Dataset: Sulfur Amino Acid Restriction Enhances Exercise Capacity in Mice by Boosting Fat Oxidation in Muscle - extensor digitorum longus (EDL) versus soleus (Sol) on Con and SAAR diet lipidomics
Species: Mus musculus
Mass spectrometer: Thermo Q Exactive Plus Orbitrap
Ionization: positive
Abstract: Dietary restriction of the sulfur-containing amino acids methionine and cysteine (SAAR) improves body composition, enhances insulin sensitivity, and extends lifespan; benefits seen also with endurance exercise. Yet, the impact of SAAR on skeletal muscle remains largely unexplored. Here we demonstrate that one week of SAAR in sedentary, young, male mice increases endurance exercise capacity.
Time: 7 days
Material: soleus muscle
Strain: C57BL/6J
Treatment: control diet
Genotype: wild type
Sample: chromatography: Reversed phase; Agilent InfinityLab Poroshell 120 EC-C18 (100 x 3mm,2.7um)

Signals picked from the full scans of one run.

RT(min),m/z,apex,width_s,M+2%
18.36,891.568,3.1e5,7,-
18.36,692.727,2.9e5,15,-
18.38,836.675,1.9e6,13,-
18.38,815.685,5.4e5,8,-
18.40,936.764,1.6e6,32,-
18.40,940.764,4.9e5,14,-
18.40,911.730,3.5e5,11,-
18.43,906.810,2.2e6,25,-
18.43,358.200,2.1e6,93,-
18.43,478.388,1.9e6,109,-
18.43,767.614,1.8e6,11,15
18.43,790.729,1.7e6,116,-
18.43,942.811,1.5e6,61,-
18.43,802.654,1.0e6,8,-
18.43,784.674,7.1e5,85,-
18.43,628.466,5.1e5,17,-
18.43,766.774,4.9e5,78,-
18.43,824.675,4.2e5,11,-
18.43,873.744,4.1e5,26,-
18.45,946.841,2.6e6,54,-
18.45,871.737,2.1e6,39,-
18.45,800.675,2.0e6,20,-
18.45,902.779,1.9e6,17,-
18.45,394.221,1.6e6,96,-
18.45,976.852,4.0e5,10,-
18.45,418.221,3.5e5,32,-
18.45,852.670,3.3e5,14,-
18.45,652.671,3.1e5,82,-
18.45,419.261,3.1e5,46,-
18.45,954.795,2.9e5,21,-
18.45,816.754,2.9e5,22,-
18.45,989.856,2.9e5,11,-
18.45,659.599,2.9e5,13,-
18.47,960.821,2.5e6,14,-
18.47,972.858,2.4e6,46,-
18.47,858.719,1.4e6,14,-
18.47,901.682,5.8e5,7,-
18.47,988.787,3.6e5,6,-
18.47,798.690,3.4e5,33,-
18.47,832.882,2.5e5,6,-
